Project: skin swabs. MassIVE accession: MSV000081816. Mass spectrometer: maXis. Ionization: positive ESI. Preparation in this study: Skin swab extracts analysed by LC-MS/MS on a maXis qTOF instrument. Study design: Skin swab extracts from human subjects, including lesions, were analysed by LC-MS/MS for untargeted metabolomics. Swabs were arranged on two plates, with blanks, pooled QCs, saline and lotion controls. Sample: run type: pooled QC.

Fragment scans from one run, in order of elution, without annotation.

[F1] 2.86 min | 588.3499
588.3521;85
586.3004;26
585.2797;68
547.3312;100
439.2657;16
438.2755;23
395.2468;19
394.2383;67
393.2223;17
381.8556;13
364.1849;16
359.1432;16
351.2169;32
350.2075;56
335.1867;27
327.2072;22
306.1857;62
265.1576;17
263.1669;25
262.1681;57
223.9278;17
220.1527;23
218.1417;19
187.0650;18
174.1115;20
133.0860;46
101.0628;17
89.0584;37

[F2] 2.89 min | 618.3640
613.2159;51
602.3376;18
587.1764;31
585.2772;36
574.3446;28
558.0256;21
540.0062;35
503.1928;20
494.8687;22
435.2209;31
429.9570;18
380.2232;100
360.1901;20
336.1996;22
333.0631;27
331.9581;24
330.9470;26
319.0369;22
293.1806;27
292.1667;40
248.1515;29
245.9334;28
234.0145;29
229.1141;27
228.1821;30
212.0836;31
174.0954;30
110.0731;30

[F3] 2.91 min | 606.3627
604.8202;100
589.0820;36
589.0120;42
588.3669;68
587.3427;50
561.3094;79
561.2516;60
545.8286;54
507.2217;63
472.8369;40
459.2299;69
445.1565;39
432.3891;75
402.0028;33
387.9464;40
345.1428;65
339.9873;47
338.1011;49
330.8943;45
283.1774;58
275.0949;35
237.1567;59
228.1142;54
200.0537;82
187.1403;48
160.0959;65
157.0989;43
131.0708;92

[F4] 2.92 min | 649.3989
647.2529;5
642.0233;4
634.4030;13
633.3835;38
632.4490;12
632.3870;100
632.3026;4
631.3453;11
545.7711;4
483.3014;10
482.3016;18
461.7375;5
439.2724;12
438.2607;14
407.0092;4
395.2436;12
394.2422;18
360.8770;4
351.2250;4
350.2171;37
349.1764;4
306.1906;32
276.9282;5
262.1665;25
243.1131;5
218.1430;10
185.0958;4
111.0454;6

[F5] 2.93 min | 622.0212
622.0273;100
620.3437;32
603.2375;4
602.0266;5
595.9606;6
584.1447;5
550.7119;6
540.0086;10
518.2469;5
492.9667;5
477.9904;5
475.9977;7
464.9217;5
413.9687;5
411.9882;6
393.9644;7
349.0323;5
347.1473;6
317.0598;5
287.9537;5
286.9326;5
269.1571;6
225.9957;5
206.9682;6
204.9748;5
199.1779;5
167.9385;8
98.0197;6

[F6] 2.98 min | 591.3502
589.4036;76
588.8487;43
588.4011;100
587.6370;54
576.3583;63
575.3409;77
547.3278;61
544.3248;52
526.2454;51
477.9794;42
466.9592;92
443.6949;46
427.2664;35
426.2778;62
337.1940;90
337.0170;35
331.1203;43
308.1938;45
304.9079;51
294.2318;69
281.0383;40
254.8970;37
233.9227;53
221.1410;97
219.1223;72
177.1145;66
175.0982;67
169.0970;49

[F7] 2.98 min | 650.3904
647.3472;95
634.7621;54
634.4333;75
632.3735;46
614.3517;51
613.6361;96
606.3564;76
605.3427;99
562.1827;95
526.1617;73
509.3062;45
498.2519;55
388.2187;57
379.1502;61
370.8899;52
342.1605;51
341.8477;53
334.1742;59
268.1686;53
250.1323;70
239.1463;74
227.0722;51
184.0731;100
157.1037;45
147.0671;68
125.0659;91
103.0421;88
93.0710;81

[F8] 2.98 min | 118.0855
118.0870;100
102.0540;12

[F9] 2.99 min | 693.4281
685.3138;10
678.4401;15
677.4034;29
676.4114;100
675.3828;30
635.3988;12
632.3177;11
628.8802;7
570.3531;9
526.3338;12
482.2927;23
439.2704;9
438.2709;21
438.2426;11
394.2455;16
350.2192;37
320.8979;8
306.1900;33
263.1541;10
262.1659;28
259.0877;8
218.1567;10
217.1032;9
202.1409;9
137.0602;8
136.0736;11
133.0970;9
106.0492;9

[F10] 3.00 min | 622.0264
622.0301;100
620.2852;4
619.3160;5
605.3466;5
585.9895;4
555.4395;3
393.9748;6
347.9623;5
320.1682;3
306.9409;4
301.2159;4
289.1397;5
274.9361;8
269.9406;7
269.1390;4
267.0656;4
266.9317;4
265.1181;3
260.1455;4
251.1037;4
249.8928;4
247.9300;4
226.0978;4
221.1259;5
215.1387;4
215.0797;4
202.0942;5
133.0871;3

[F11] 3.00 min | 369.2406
363.0034;6
354.2031;25
353.9895;10
353.7206;100
353.1590;22
352.2678;11
352.2405;26
350.2246;18
348.1660;33
338.1026;29
336.1911;40
323.2004;26
321.1150;30
311.9522;13
267.1863;25
264.1619;23
249.1438;33
249.0834;29
248.1494;22
236.8723;25
203.1322;30
191.1401;34
178.0010;23
147.1010;21
139.0485;9
100.1082;24

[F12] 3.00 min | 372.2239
370.2125;27
365.1979;19
364.7078;100
353.7130;20
350.2182;27
340.1780;23
337.2121;25
336.1968;18
309.2092;21
308.2024;16
300.1971;15
292.1727;27
275.1601;24
263.1651;13
261.1481;27
259.0843;14
248.1507;14
239.1484;20
233.0696;30
220.1204;18
204.1244;32
191.0713;13
177.1068;19
156.0681;22
133.0879;24
89.0584;17
88.0412;22

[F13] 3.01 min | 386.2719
386.2708;30
380.2311;39
371.9487;14
371.2279;35
370.2567;37
370.2242;100
369.2475;82
367.1993;59
350.2234;24
336.2021;47
336.1819;43
318.1079;38
310.2372;16
304.1873;33
297.0646;36
205.1014;52
161.1154;53
147.1001;38
133.0915;54
104.0779;33

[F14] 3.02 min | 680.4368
680.4414;100
637.3920;3
636.4538;2
636.3765;4
635.4348;5
635.3777;18
629.3548;3
588.1695;3
557.2183;3
510.6854;3
466.7583;3
459.2912;3
435.7645;4
431.8432;4
394.2470;5
358.1195;2
321.1375;4
307.1907;4
295.0877;3
292.1753;3
284.1067;3
249.1665;4
208.0999;4
177.1119;6
173.1074;3
133.1111;5
133.0849;9
90.0663;3

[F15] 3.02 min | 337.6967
336.1773;15
333.8819;35
331.1747;24
329.6867;81
321.0965;43
315.1532;22
312.9214;29
312.8525;15
297.1931;22
295.1630;58
259.1602;11
243.9088;9
233.0726;100
232.1272;40
231.8751;31
230.0420;43
221.1358;29
220.0228;27
211.9368;25
205.0869;26
199.0909;18
177.1178;85
172.0911;33
151.0927;41
133.0851;61
89.0972;45

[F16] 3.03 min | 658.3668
658.3662;100
654.9872;4
651.3888;3
645.6848;4
638.3918;7
633.2382;3
623.3762;4
597.2047;8
572.2769;6
550.5317;3
549.4249;8
524.8969;3
471.8707;4
432.9067;3
431.2090;3
430.1881;3
416.1284;5
406.7880;4
340.0088;4
336.1649;4
335.1953;4
311.1511;4
275.0459;6
255.0555;3
235.8024;2
102.0532;9

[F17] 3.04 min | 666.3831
666.3922;100
664.4246;6
649.3635;6
623.0599;10
622.0253;28
621.3843;6
603.3544;6
574.0311;5
541.2607;5
522.9479;5
494.2852;6
456.0002;9
444.8820;5
367.1993;5
339.1997;5
323.1712;6
319.0732;5
310.2628;6
284.1828;10
233.0942;6
208.1266;6
177.1305;6
177.1127;9
174.0737;4
163.1004;5
147.1025;5
133.0899;6
103.0386;13

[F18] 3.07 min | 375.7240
374.0863;20
360.7245;34
359.1636;36
359.1319;24
357.2784;57
353.6639;22
350.2230;26
337.2029;25
336.2056;100
332.2028;21
330.1687;36
329.2415;21
299.1786;27
294.1776;28
292.1728;42
292.1442;26
229.0894;22
220.1602;21
208.0960;27
197.1212;21
192.0923;31
174.1107;22
160.0994;21
158.0946;36

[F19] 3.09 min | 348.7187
340.7053;48
340.2070;81
334.7621;4
315.1928;21
294.0372;28
290.1392;23
285.1131;35
243.1547;62
237.0097;27
177.1107;70
161.1125;33
144.0779;21
133.0853;30
123.1153;27
89.0592;100

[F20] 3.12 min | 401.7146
394.2383;25
393.6886;25
393.2085;46
384.2279;16
382.7367;41
382.2348;24
371.2256;20
349.1742;19
305.0052;37
296.1569;13
294.1850;18
278.8693;18
261.1255;32
252.1231;18
245.0695;21
244.1183;24
228.1171;31
224.0804;19
212.0968;23
211.0938;100
185.0858;28
173.0807;19
133.0790;39
123.0798;23
89.0607;33

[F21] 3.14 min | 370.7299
368.2661;7
363.2266;7
362.2270;18
360.2101;8
354.2195;7
333.1671;6
309.2021;10
296.1860;8
292.1238;8
239.1528;8
232.1350;8
222.1383;8
219.9404;9
210.1167;10
195.1039;8
185.1249;11
178.1261;14
177.1118;46
169.0868;12
166.0917;9
147.1004;9
141.1683;8
134.0873;8
133.0860;100
130.0986;6
103.0340;6
90.0634;16
89.0593;37

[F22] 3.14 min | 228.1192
228.1199;100
186.9565;11

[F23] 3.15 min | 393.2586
390.0690;10
383.7070;89
377.8167;51
377.1718;52
357.9840;38
353.2149;31
348.9548;50
338.1992;41
311.2402;38
309.1914;59
283.1768;34
258.1701;50
256.1153;77
227.9286;30
188.9680;68
187.1469;61
134.0916;79
133.1146;100
133.0840;86
89.0616;78

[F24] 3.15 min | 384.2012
384.2065;100
382.1893;27
373.7199;11
373.2049;21
367.2391;12
339.1649;14
334.1881;10
330.1750;9
314.2068;10
293.1897;8
291.3624;16
291.1501;10
281.1513;12
221.1319;12
215.1416;8
211.0939;11
177.1127;18
166.0907;11
150.0574;9
144.0749;16
133.0861;23
131.0691;43

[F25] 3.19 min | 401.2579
397.2322;10
395.2267;19
393.2430;17
392.7603;22
384.7512;18
384.2374;52
373.2085;13
372.2369;10
367.0020;13
365.1961;12
351.2137;13
347.7058;9
321.1212;10
265.0634;8
243.1589;13
235.1261;8
232.1234;11
221.1388;21
201.1733;8
177.1132;68
164.1044;13
163.0966;12
161.1200;12
133.0847;100
131.0672;11
111.0532;9
102.0685;13
89.0621;43

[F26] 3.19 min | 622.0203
622.0259;100
620.4227;16
601.7724;5
585.3168;4
584.3436;5
579.3031;9
537.2906;6
504.2826;4
423.9928;5
414.9540;5
413.9628;4
394.1259;5
367.9691;5
329.9650;6
320.1055;5
294.9372;5
289.9991;5
287.9455;5
267.9451;7
254.0204;6
250.9219;5
247.9226;6
227.9918;6
177.1099;8
156.0807;5
147.0971;4
105.9853;5
103.0776;5

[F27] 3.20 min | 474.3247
474.3301;100
472.2990;14
465.2610;22
457.3061;50
446.8971;17
401.1021;16
395.0974;17
391.2295;14
355.2300;18
311.2050;26
310.1933;18
307.2122;18
301.0738;16
289.9312;20
269.1311;16
269.1136;21
254.0741;19
249.1549;26
234.8112;21
228.1241;19
221.1540;19
205.1369;18
195.1528;37
191.1264;20
177.1140;28
175.1299;23
175.1003;20
147.1020;24

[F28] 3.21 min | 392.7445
392.7447;19
391.2235;17
385.2456;13
384.2443;37
377.1130;13
362.2181;20
353.2221;17
348.0130;15
283.1836;21
265.1648;26
261.1244;13
239.1531;21
237.1279;11
221.1476;17
217.1000;13
210.1177;23
203.0293;14
201.1138;12
177.1112;100
163.1095;19
156.0741;14
134.0980;13
133.0851;97
131.0758;19
130.0893;17
111.0789;14
89.0867;15
89.0602;80

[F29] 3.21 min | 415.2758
413.3138;42
371.2128;43
356.1712;100
284.2140;40
280.8810;38
268.9755;49
265.1635;92
258.1085;50
243.1442;39
183.1138;63
177.1055;98
169.0907;60
99.0414;89

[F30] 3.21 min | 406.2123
404.2162;47
399.7321;52
396.8455;31
395.2130;18
387.8156;58
341.2316;48
265.1748;60
238.1184;89
229.8919;60
221.1406;62
220.9362;67
194.0500;55
193.1177;100
193.0524;46
189.0393;61
177.1145;81
168.8599;38
159.1021;31
155.0683;52
133.0903;69
117.0752;63
103.0355;28

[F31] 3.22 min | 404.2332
404.2297;31
395.2200;49
385.1611;28
384.2330;9
333.2444;33
299.8913;28
297.1097;32
266.1693;40
239.1289;6
221.1344;9
193.0503;30
177.1116;100
133.0875;99

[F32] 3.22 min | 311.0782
307.1488;22
292.1286;23
291.0667;27
264.0156;15
254.8731;17
253.8936;32
249.1472;16
236.0304;24
231.1310;23
218.0231;100
200.9550;17
199.0068;15
178.1161;30
170.0624;38
169.1204;29
165.9801;45
99.1176;43

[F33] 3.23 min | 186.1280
181.9581;19
181.1242;29
169.1591;18
167.1055;19
164.1218;38
163.1140;100
161.9687;18
158.1437;19
145.1022;5
143.9643;14
128.0963;18
127.0938;16
84.9608;26
75.0271;34

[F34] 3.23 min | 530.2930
530.2924;75
514.2941;17
512.3047;19
507.0594;15
489.2348;15
471.2657;17
469.8988;20
457.8733;18
450.2674;29
449.8129;23
443.2604;15
442.1772;19
408.1100;15
376.2312;25
357.0210;20
327.1295;21
325.0949;24
302.1513;34
257.0282;26
230.1565;43
229.1557;100
227.0960;27
218.1350;21
195.0913;15
173.0904;18
147.0077;28
133.0857;21
127.0910;22

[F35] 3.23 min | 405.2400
405.2443;84
403.2336;9
387.9173;3
387.1587;33
363.1626;11
333.7357;3
333.1629;9
313.1396;5
301.1825;4
297.1443;2
240.1487;2
238.1858;10
237.0785;25
236.1177;8
226.1055;9
195.1202;10
193.0779;10
193.0501;100
177.1110;19
176.1105;11
147.0630;7
133.0874;12
90.0601;10
89.0586;39
87.0414;12

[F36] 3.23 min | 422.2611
417.2342;19
415.2635;52
414.7704;29
406.7510;42
406.2474;96
404.2267;19
397.2560;20
377.1979;19
376.1371;20
362.2925;22
357.2089;16
353.2198;19
341.2150;25
310.2013;16
309.1939;19
303.2025;20
266.1620;16
263.1325;17
243.1523;26
234.0128;17
201.1153;22
178.1144;20
177.1118;52
135.0907;25
133.0863;100
130.0803;20
89.0622;26
87.0475;23

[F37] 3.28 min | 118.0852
118.1081;29
118.0858;100
117.9821;16

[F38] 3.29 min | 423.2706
421.2078;36
399.0440;52
389.2022;38
386.1934;32
385.7390;72
378.1765;27
331.2017;65
309.0854;33
307.0520;20
297.1459;34
295.1669;27
274.9199;36
265.1603;42
207.1388;32
177.1172;100
103.0763;33
89.0592;10

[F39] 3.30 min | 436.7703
436.7729;11
435.2289;7
435.1948;5
428.7582;9
428.2530;10
416.1952;7
396.1961;4
373.8160;6
372.2232;11
371.2175;5
370.2356;11
362.7393;10
333.1699;13
265.1663;28
260.1545;5
251.1507;10
231.0963;9
201.9984;3
195.1325;6
194.7679;2
193.1008;7
177.1213;17
175.0980;7
167.1000;7
135.0894;11
133.0869;100
113.0609;9
89.0595;42

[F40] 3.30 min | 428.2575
426.2266;7
411.2535;8
383.2727;6
370.2513;8
357.9786;10
351.1944;9
320.1986;9
313.1965;9
308.2047;9
301.1783;9
291.6846;6
283.1683;7
265.1655;8
255.9303;9
239.9322;12
235.1147;11
228.1163;9
222.1325;9
221.1399;8
177.1112;19
175.0966;8
134.0889;9
133.1549;7
133.0858;100
117.0919;9
103.0752;14
103.0407;14
89.0606;27

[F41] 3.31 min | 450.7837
449.2719;100
448.2686;3
448.2101;5
433.2563;5
432.2162;8
432.1837;5
431.1879;8
410.9554;6
357.0222;5
276.1497;7
260.1466;8
239.0809;7
238.0764;7
194.0448;1
193.0463;33
188.1353;7
177.1171;19
133.0881;11
131.0731;9
118.0922;4
103.0396;7
89.0574;15

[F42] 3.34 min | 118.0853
118.1406;5
118.1232;13
118.0852;100

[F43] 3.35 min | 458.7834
450.7859;11
444.9256;13
442.2705;12
441.2683;16
433.1339;11
424.0097;10
411.9308;11
406.7689;11
399.8084;9
397.2404;10
393.1016;14
353.2090;14
330.1547;10
315.1829;9
309.1915;14
301.0135;11
287.1764;17
282.1823;16
280.0577;15
274.1740;12
265.1628;12
256.1172;12
251.0887;13
228.1179;32
212.1206;19
177.1140;40
161.0811;12
133.0872;100

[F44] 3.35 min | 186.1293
179.9781;66
167.1121;48
163.9433;25
163.1155;100
162.0984;49
146.1016;57
145.1044;53
144.0879;12
140.0776;46
124.9584;60
103.0558;48
100.0699;62
97.0444;45

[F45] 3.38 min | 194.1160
194.1180;100
175.0945;19
136.0400;21
129.0234;30

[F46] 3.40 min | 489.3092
489.3165;20
487.3423;20
484.2780;20
483.7698;40
483.2869;47
480.8109;27
475.2240;45
473.2904;37
472.2947;18
471.3193;71
457.5564;26
436.7790;18
428.8949;25
369.2272;20
308.2107;18
243.1547;18
237.0746;63
237.0177;18
230.1516;27
221.1348;24
219.1587;23
193.0491;100
187.0866;21
177.1135;86
133.0891;52
129.0939;20
102.0684;23
89.0594;19

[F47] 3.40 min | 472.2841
425.2765;13
412.2580;14
408.2058;11
349.2226;14
339.7242;13
309.1360;11
293.1948;13
283.1771;18
277.1914;11
249.1716;17
243.1545;14
240.1469;20
237.0734;30
228.1291;12
221.1348;34
199.0951;16
191.1331;11
179.0732;14
178.1465;17
177.1091;37
175.1117;19
162.1208;15
147.0437;13
134.0934;20
133.0856;100
131.0679;13
103.0348;22
89.0609;48

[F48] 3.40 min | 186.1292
186.1306;89
181.1239;27
170.0828;22
169.0824;16
167.1047;13
166.1765;4
164.1182;28
163.9549;5
163.1160;100
144.0965;17
142.0945;13
130.1267;11
114.0898;17

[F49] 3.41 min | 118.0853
118.0874;100

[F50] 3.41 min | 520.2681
518.2572;40
517.7820;73
502.2190;63
501.2750;35
498.5023;50
489.2799;55
485.2086;38
484.1501;34
483.0748;45
475.2202;46
473.2837;47
460.3163;31
459.7742;31
379.0678;54
365.1295;40
349.0393;29
342.1911;50
282.1181;41
252.1047;46
247.0863;29
228.1194;56
211.0598;48
207.0353;44
199.1209;54
193.0496;100
177.1187;91
133.0847;92
87.0502;44

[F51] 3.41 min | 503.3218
501.7034;29
501.2573;80
500.3343;27
499.3421;26
494.8075;27
494.2948;32
472.2925;39
447.1696;23
435.2214;24
417.7150;32
412.7343;36
383.2061;33
372.9345;28
327.1983;37
288.1257;32
263.1420;25
252.1718;28
228.1225;33
221.1407;24
212.0874;28
178.1119;26
177.1075;100
135.1065;38
133.0838;84
131.0654;30
115.0761;36
103.0754;28
89.0594;62
